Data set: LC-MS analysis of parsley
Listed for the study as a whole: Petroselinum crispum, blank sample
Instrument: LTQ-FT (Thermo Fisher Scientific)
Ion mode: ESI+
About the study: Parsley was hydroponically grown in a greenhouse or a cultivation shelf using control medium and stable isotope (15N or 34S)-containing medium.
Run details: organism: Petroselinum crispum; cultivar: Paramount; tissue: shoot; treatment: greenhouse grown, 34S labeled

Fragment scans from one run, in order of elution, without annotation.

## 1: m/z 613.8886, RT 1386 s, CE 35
352.1287 [17]
355.1127 [100]
429.6968 [20]
451.2820 [38]
469.2197 [7]
481.4025 [17]
482.2341 [30]
484.0862 [99]
485.1407 [19]
570.2136 [20]
595.2442 [13]

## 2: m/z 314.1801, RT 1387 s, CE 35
107.0112 [24]
132.0875 [7]
134.9381 [21]
224.9793 [10]
254.8088 [4]
261.0913 [5]
268.2348 [10]
269.0198 [28]
273.0210 [5]
278.8396 [56]
286.2427 [23]
296.1776 [100]
297.0001 [20]

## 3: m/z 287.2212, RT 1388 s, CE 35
125.0258 [20]
133.0739 [5]
147.0666 [8]
161.0109 [7]
174.8230 [16]
189.0664 [15]
201.0949 [11]
203.0796 [49]
222.9825 [24]
225.0366 [37]
227.2148 [17]
231.2173 [22]
240.9312 [22]
242.1907 [5]
243.1417 [13]
251.0556 [8]
255.0914 [6]
259.1779 [31]
261.2185 [5]
269.2984 [100]
270.0698 [45]
270.7962 [6]

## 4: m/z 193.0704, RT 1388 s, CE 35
116.9095 [4]
128.8803 [9]
146.8948 [100]
148.9385 [5]
151.0173 [4]
156.9220 [36]
162.9810 [5]
164.8828 [13]
174.9241 [58]
176.0367 [7]

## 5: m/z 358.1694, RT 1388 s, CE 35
147.9886 [11]
150.9512 [7]
160.0135 [12]
178.0906 [73]
196.0975 [100]
294.9331 [7]
296.2830 [6]
298.1812 [15]
312.1957 [5]
314.0936 [4]
339.7405 [7]

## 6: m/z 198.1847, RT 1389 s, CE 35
66.9916 [20]
68.9629 [51]
71.9672 [21]
79.0336 [19]
80.8783 [48]
82.9073 [100]
86.0412 [24]
93.0378 [29]
94.9556 [39]
96.9986 [93]
100.0907 [28]
107.0013 [43]
108.9886 [11]
111.0249 [35]
114.0747 [28]
120.9530 [46]
124.9847 [27]
128.0398 [28]
135.0347 [15]
152.0029 [13]
162.9657 [24]
180.0629 [98]

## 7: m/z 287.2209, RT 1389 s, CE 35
111.1012 [9]
163.0719 [9]
175.0378 [47]
176.9444 [8]
186.9869 [18]
199.0391 [31]
202.0805 [9]
203.0912 [59]
204.1238 [10]
215.2505 [9]
223.1303 [8]
225.0609 [23]
227.2657 [12]
229.2836 [15]
245.0952 [14]
245.9352 [21]
259.0838 [19]
269.2292 [100]
270.1255 [18]
270.9141 [13]
271.9336 [9]
287.2192 [10]

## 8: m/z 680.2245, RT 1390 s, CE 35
255.0449 [18]
280.1937 [14]
280.9584 [12]
298.8240 [20]
304.9626 [24]
306.9044 [21]
364.9731 [100]
460.3254 [22]
470.9742 [29]
472.4370 [70]
506.0845 [22]
518.0468 [19]
549.4970 [64]
559.8785 [29]
662.7239 [30]

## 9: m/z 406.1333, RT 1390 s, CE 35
180.0620 [6]
181.1168 [6]
182.0589 [5]
227.0412 [100]
244.2109 [11]
262.0394 [4]
341.0416 [4]
360.0742 [27]
361.1658 [8]
364.6949 [5]
387.3210 [8]
388.1763 [23]
397.4026 [8]

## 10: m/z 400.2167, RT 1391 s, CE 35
132.0271 [100]
136.0254 [12]
164.9266 [5]
172.0967 [4]
216.9938 [5]
219.0540 [9]
219.8120 [7]
221.0785 [6]
238.0208 [9]
248.8973 [7]
268.1916 [5]
269.1463 [7]
347.1160 [7]
358.9686 [5]
382.1087 [35]
383.0478 [8]
384.8452 [5]

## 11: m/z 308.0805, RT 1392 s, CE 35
163.9584 [26]
181.0853 [100]
235.0660 [17]
291.9862 [11]
300.9366 [4]

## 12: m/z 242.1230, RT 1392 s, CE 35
83.9149 [8]
110.9486 [5]
123.9756 [5]
126.0397 [12]
134.8773 [6]
150.0751 [8]
156.1796 [4]
164.0304 [8]
169.0984 [6]
170.0517 [5]
179.9730 [5]
183.0369 [64]
195.9089 [63]
197.1006 [17]
198.2553 [5]
199.0405 [5]
200.9422 [36]
206.2026 [5]
214.2100 [19]
218.8934 [11]
224.1615 [100]
225.1923 [12]

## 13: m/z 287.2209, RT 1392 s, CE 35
124.1190 [9]
125.0881 [28]
170.1656 [7]
175.0145 [21]
177.0647 [12]
189.1583 [15]
203.0028 [83]
217.0183 [8]
222.9593 [34]
224.7630 [30]
227.0927 [11]
241.0129 [12]
243.1282 [30]
245.9023 [48]
257.1674 [7]
259.0568 [19]
263.9079 [8]
269.2575 [100]
270.0702 [33]
270.9787 [11]
278.0809 [15]
279.0358 [17]

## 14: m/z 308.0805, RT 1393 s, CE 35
129.9748 [21]
162.0309 [29]
178.9977 [100]
233.1626 [18]
276.6928 [15]
289.9977 [18]
290.9828 [4]

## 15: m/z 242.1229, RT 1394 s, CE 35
79.9554 [8]
108.0748 [8]
126.1170 [27]
140.1198 [7]
145.0500 [9]
151.9473 [6]
158.9717 [8]
163.9223 [9]
167.9917 [6]
175.9340 [7]
177.8692 [6]
179.9502 [8]
183.0472 [79]
196.0786 [92]
200.9651 [98]
206.1056 [23]
206.9192 [17]
214.1146 [26]
224.0544 [100]
225.0342 [33]
227.0776 [7]
234.1800 [8]

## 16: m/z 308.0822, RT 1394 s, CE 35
163.9738 [25]
180.9450 [100]
235.0879 [18]
291.9993 [13]
301.0421 [4]

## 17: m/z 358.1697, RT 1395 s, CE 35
148.0041 [12]
151.1383 [17]
159.9776 [14]
178.1409 [72]
196.0209 [100]
229.2643 [5]
294.9319 [21]
298.2600 [21]
312.7766 [6]
314.2794 [6]
340.3847 [79]

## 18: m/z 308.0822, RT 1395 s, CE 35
130.0285 [24]
161.9269 [27]
179.0204 [100]
233.0850 [18]
290.1281 [12]
291.0401 [5]

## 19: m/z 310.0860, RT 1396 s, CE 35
130.0055 [5]
164.0327 [28]
181.0475 [100]
235.0919 [16]
291.9057 [11]
301.1291 [4]

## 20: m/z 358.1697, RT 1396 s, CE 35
148.0868 [18]
151.0597 [21]
178.0013 [46]
196.0754 [95]
294.9131 [17]
314.3392 [5]
322.9916 [5]
339.7331 [26]
340.3964 [100]

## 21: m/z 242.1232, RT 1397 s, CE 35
97.0639 [11]
125.8730 [23]
135.1291 [6]
154.1176 [8]
166.0817 [6]
172.1490 [7]
180.0667 [16]
182.9903 [88]
194.0909 [5]
196.1460 [70]
197.1074 [19]
197.9697 [10]
199.1080 [19]
200.8827 [69]
206.2095 [8]
207.1506 [5]
211.2130 [6]
212.0590 [9]
214.0997 [35]
224.0319 [100]
224.9448 [23]
233.0454 [8]

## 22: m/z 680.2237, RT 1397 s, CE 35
254.8682 [13]
290.6846 [19]
298.8100 [36]
307.1642 [27]
347.2917 [28]
365.0553 [100]
470.8657 [13]
487.7352 [12]
491.6694 [18]
548.0002 [25]
614.0825 [21]
643.8609 [23]
655.9841 [13]
660.2999 [26]
661.6628 [72]
662.7289 [38]

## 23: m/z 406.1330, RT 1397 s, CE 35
172.1564 [5]
180.0321 [15]
180.9657 [17]
227.0420 [100]
243.0640 [8]
244.0395 [15]
257.9020 [6]
277.1548 [4]
326.1058 [7]
335.2244 [7]
347.1974 [7]
369.3988 [4]
370.3171 [10]
377.2277 [5]
388.1992 [20]

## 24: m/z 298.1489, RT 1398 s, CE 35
101.0307 [35]
118.9198 [18]
129.9158 [4]
135.9310 [7]
172.0963 [4]
215.1260 [7]
234.9402 [4]
239.0051 [14]
244.9623 [21]
253.2299 [18]
263.0114 [97]
270.2952 [7]
280.1777 [100]
281.1451 [24]
282.0887 [49]
284.1204 [19]
289.2548 [13]

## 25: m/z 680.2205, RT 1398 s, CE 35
191.2396 [21]
270.8875 [46]
281.2761 [38]
307.2680 [41]
317.0944 [31]
322.9100 [50]
355.8342 [25]
357.0407 [34]
365.0782 [44]
375.6555 [40]
452.9276 [48]
454.3978 [44]
455.4647 [23]
473.0884 [53]
495.6594 [33]
496.4087 [47]
515.3333 [63]
563.2811 [26]
581.0208 [26]
619.3992 [20]
645.0449 [44]
662.0582 [100]

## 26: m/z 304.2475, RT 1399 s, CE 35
142.1863 [31]
172.0135 [9]
198.8643 [8]
223.0645 [5]
240.8196 [7]
242.1670 [8]
257.8888 [8]
259.2431 [5]
260.0571 [4]
262.9243 [17]
268.2968 [8]
283.8062 [5]
286.0895 [100]
286.9501 [75]

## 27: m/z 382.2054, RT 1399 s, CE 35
132.0634 [100]
164.0941 [16]
175.0370 [16]
216.2420 [22]
234.8373 [31]
237.0017 [13]
253.1019 [96]
277.8943 [28]
292.9271 [29]
304.0323 [17]
307.0036 [70]
308.1885 [26]
318.8712 [16]
319.8422 [20]
325.3951 [16]
329.3694 [26]
336.0359 [73]
338.0729 [22]
363.3039 [23]
364.1652 [79]
365.0501 [26]
365.7306 [22]

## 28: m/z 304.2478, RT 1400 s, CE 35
142.1472 [11]
199.1710 [6]
210.9036 [4]
223.0879 [6]
236.1289 [4]
257.8086 [5]
258.8719 [6]
259.9429 [4]
262.8392 [25]
267.8763 [7]
286.0723 [95]
286.9019 [100]
294.8790 [4]

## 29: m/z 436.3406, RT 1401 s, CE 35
390.9310 [100]
418.2007 [7]
419.2439 [6]

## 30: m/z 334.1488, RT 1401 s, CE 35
118.9988 [5]
136.9213 [100]
171.9802 [5]
280.9788 [6]
316.0443 [11]

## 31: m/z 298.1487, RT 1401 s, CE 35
100.9591 [42]
119.0101 [22]
162.9323 [4]
215.0703 [6]
225.9506 [6]
227.2348 [5]
235.0912 [7]
237.1395 [4]
241.1798 [4]
245.0422 [43]
252.1388 [13]
253.2106 [20]
262.8416 [100]
280.0779 [74]
280.9329 [48]
282.0359 [66]

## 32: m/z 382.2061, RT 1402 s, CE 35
130.9881 [12]
132.0917 [100]
147.9172 [18]
181.1586 [32]
220.1128 [64]
234.2164 [18]
235.1657 [56]
235.9710 [24]
249.1457 [19]
253.1424 [49]
274.0017 [15]
312.9444 [20]
320.0507 [13]
323.2968 [23]
336.0991 [50]
337.0095 [51]
337.8086 [34]
352.2619 [29]
360.3781 [13]
364.1132 [61]
365.0046 [23]
366.1823 [16]

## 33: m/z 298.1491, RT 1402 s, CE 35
99.0135 [5]
100.9148 [42]
119.0102 [23]
138.1309 [5]
145.0063 [4]
192.2254 [6]
214.8616 [12]
239.0580 [7]
240.2876 [4]
244.9068 [63]
253.1644 [19]
254.0573 [15]
255.2245 [6]
256.9746 [10]
262.9308 [100]
268.2013 [7]
270.0611 [6]
280.3258 [89]
281.0634 [43]
282.1545 [87]
284.0084 [6]

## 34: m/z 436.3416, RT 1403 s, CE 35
149.0953 [5]
390.4122 [9]
391.0998 [100]

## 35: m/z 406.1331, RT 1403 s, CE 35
130.0601 [6]
145.0725 [12]
181.0686 [24]
227.0755 [100]
244.1203 [13]
277.1357 [6]
281.9907 [6]
319.9057 [7]
332.1410 [8]
361.1735 [15]
388.0593 [10]
397.4218 [9]

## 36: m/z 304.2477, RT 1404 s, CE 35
123.8669 [9]
142.1519 [14]
172.0933 [6]
199.1335 [7]
228.0930 [5]
260.0543 [12]
262.9155 [8]
268.2600 [5]
277.1057 [5]
286.0699 [70]
286.8323 [100]

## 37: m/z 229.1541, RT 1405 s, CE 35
69.9122 [18]
114.0572 [5]
124.0015 [7]
141.9548 [100]
147.0206 [5]
169.9007 [11]
211.0374 [17]

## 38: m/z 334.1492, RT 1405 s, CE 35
118.9859 [8]
136.9705 [100]
280.9952 [4]
297.1173 [5]
316.1609 [8]

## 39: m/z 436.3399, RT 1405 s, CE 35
391.0204 [100]
418.2826 [7]

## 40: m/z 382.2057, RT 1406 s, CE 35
131.9284 [12]
204.0097 [5]
235.0403 [7]
235.8432 [5]
253.1161 [100]
319.1478 [5]
336.0105 [7]
337.2116 [5]
337.9647 [7]
353.7941 [5]
363.9380 [20]
364.8719 [7]
366.8312 [5]
373.3164 [5]

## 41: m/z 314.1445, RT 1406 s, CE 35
106.9413 [5]
134.9272 [26]
240.0185 [5]
268.9960 [7]
278.7467 [43]
296.1658 [100]
296.9933 [21]
300.1696 [4]

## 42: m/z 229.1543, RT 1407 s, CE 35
69.9841 [17]
124.0056 [7]
142.0220 [100]
169.9676 [12]
211.0170 [15]

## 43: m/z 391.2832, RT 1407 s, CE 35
148.9618 [100]
149.9235 [51]
166.8524 [7]
167.9548 [8]
229.9252 [5]
261.1675 [9]
278.9547 [16]
280.1639 [26]
345.9470 [8]
374.2776 [12]

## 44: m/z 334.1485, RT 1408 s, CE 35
119.0148 [5]
136.9890 [100]
297.3352 [7]
316.1306 [10]

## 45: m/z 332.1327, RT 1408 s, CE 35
152.0013 [7]
170.0589 [8]
314.1603 [100]

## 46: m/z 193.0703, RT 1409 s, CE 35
116.9151 [4]
129.0013 [8]
146.8990 [100]
156.9346 [31]
163.0602 [5]
164.8145 [15]
175.0284 [50]
176.0646 [7]

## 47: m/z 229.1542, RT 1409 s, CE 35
69.8847 [19]
124.0261 [8]
141.9916 [100]
170.0630 [10]
211.0353 [17]

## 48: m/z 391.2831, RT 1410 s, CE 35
148.9402 [100]
149.9816 [48]
166.9840 [17]
168.0107 [13]
278.8835 [21]
279.7832 [16]
290.9015 [5]
345.9521 [12]
347.0598 [5]
348.0225 [8]
373.9991 [8]
375.2849 [4]
380.2445 [4]

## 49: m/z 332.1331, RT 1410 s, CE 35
151.9901 [7]
170.0739 [9]
314.1306 [100]

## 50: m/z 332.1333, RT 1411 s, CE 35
152.0484 [8]
170.0587 [10]
314.1289 [100]

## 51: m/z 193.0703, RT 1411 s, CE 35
128.9602 [10]
146.8665 [100]
156.8784 [25]
163.0333 [6]
164.9636 [13]
174.9720 [50]
175.9589 [12]

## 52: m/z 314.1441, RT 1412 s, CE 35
106.9697 [7]
131.9276 [6]
134.9196 [44]
261.0019 [5]
268.1086 [9]
268.9388 [4]
279.0514 [57]
295.3251 [14]
296.2096 [100]
296.8834 [50]

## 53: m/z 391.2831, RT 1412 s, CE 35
148.9996 [100]
150.0405 [37]
167.0096 [12]
168.0559 [5]
211.0707 [6]
230.0458 [10]
260.7180 [7]
279.0091 [16]
279.7886 [18]
305.1299 [5]
329.6714 [4]
346.1197 [4]
347.8820 [11]
374.1116 [10]

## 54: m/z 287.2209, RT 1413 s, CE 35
106.9701 [12]
125.1134 [19]
135.0026 [9]
145.0722 [12]
162.9946 [14]
175.0619 [16]
186.1914 [11]
186.9587 [16]
188.9069 [12]
199.1882 [12]
203.1002 [51]
222.8443 [20]
225.0757 [37]
227.0511 [11]
231.1931 [9]
241.0786 [15]
243.2006 [21]
245.8867 [14]
258.9858 [24]
269.2525 [100]
270.2401 [10]
270.8753 [20]

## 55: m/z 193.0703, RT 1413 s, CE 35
116.9427 [4]
128.9518 [10]
136.9021 [4]
146.8346 [100]
148.0124 [5]
156.9688 [33]
163.0471 [5]
164.8414 [17]
174.9075 [53]
176.0129 [7]

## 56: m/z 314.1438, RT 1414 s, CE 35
131.8760 [4]
134.9925 [40]
152.0563 [5]
278.8027 [45]
286.2396 [23]
295.7274 [18]
296.6922 [100]

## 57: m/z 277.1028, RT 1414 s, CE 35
130.0750 [5]
134.0836 [5]
147.8922 [95]
176.9330 [4]
204.9999 [4]
231.1688 [7]
235.2469 [100]
259.1196 [35]

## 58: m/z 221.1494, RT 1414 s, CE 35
104.9696 [4]
122.9778 [29]
165.1095 [5]
174.9905 [51]
176.0319 [100]
193.0314 [8]
203.0797 [24]

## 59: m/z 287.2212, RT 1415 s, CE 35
109.1370 [16]
125.1064 [27]
148.9637 [12]
174.9030 [26]
185.0148 [16]
186.9927 [53]
188.9996 [21]
199.1748 [16]
203.1486 [90]
223.0422 [83]
224.9436 [97]
226.7689 [12]
241.0606 [18]
242.8159 [27]
245.0623 [20]
246.0680 [16]
251.0972 [16]
259.2020 [48]
269.2294 [100]
270.1913 [31]
270.8934 [31]
279.1871 [13]

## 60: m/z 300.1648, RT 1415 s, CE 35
119.9818 [8]
120.9309 [7]
136.1097 [9]
136.8972 [4]
138.0493 [7]
171.1845 [4]
199.2222 [14]
202.0892 [51]
236.2477 [7]
237.0135 [7]
238.2083 [8]
240.2064 [6]
256.2287 [7]
259.0411 [6]
282.1269 [71]
283.0099 [100]

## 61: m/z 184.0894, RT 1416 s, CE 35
70.0867 [6]
86.0948 [8]
124.1238 [7]
129.9785 [5]
141.9738 [19]
142.9166 [37]
147.9059 [43]
154.0117 [5]
156.0132 [9]
165.9898 [100]
167.0623 [13]

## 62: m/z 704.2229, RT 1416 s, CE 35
222.9180 [25]
287.0665 [7]
305.0032 [19]
317.2236 [11]
346.1162 [23]
347.1460 [21]
364.4087 [22]
365.0212 [100]
420.2287 [16]
482.1852 [10]
520.5322 [12]
522.7468 [9]
538.5706 [19]
565.9869 [9]
599.8985 [32]
614.5310 [14]
618.1915 [5]
623.3790 [12]
686.2101 [11]

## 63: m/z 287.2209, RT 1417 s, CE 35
92.9694 [11]
125.0795 [13]
129.0068 [11]
133.1602 [9]
160.9655 [10]
162.9868 [9]
174.8916 [42]
177.2068 [9]
189.0681 [16]
203.1172 [93]
223.0019 [11]
225.0610 [88]
227.1903 [13]
240.9653 [19]
245.0206 [15]
245.9349 [27]
251.1955 [16]
258.1224 [12]
260.2012 [12]
269.1870 [100]
270.0827 [8]
271.1193 [16]
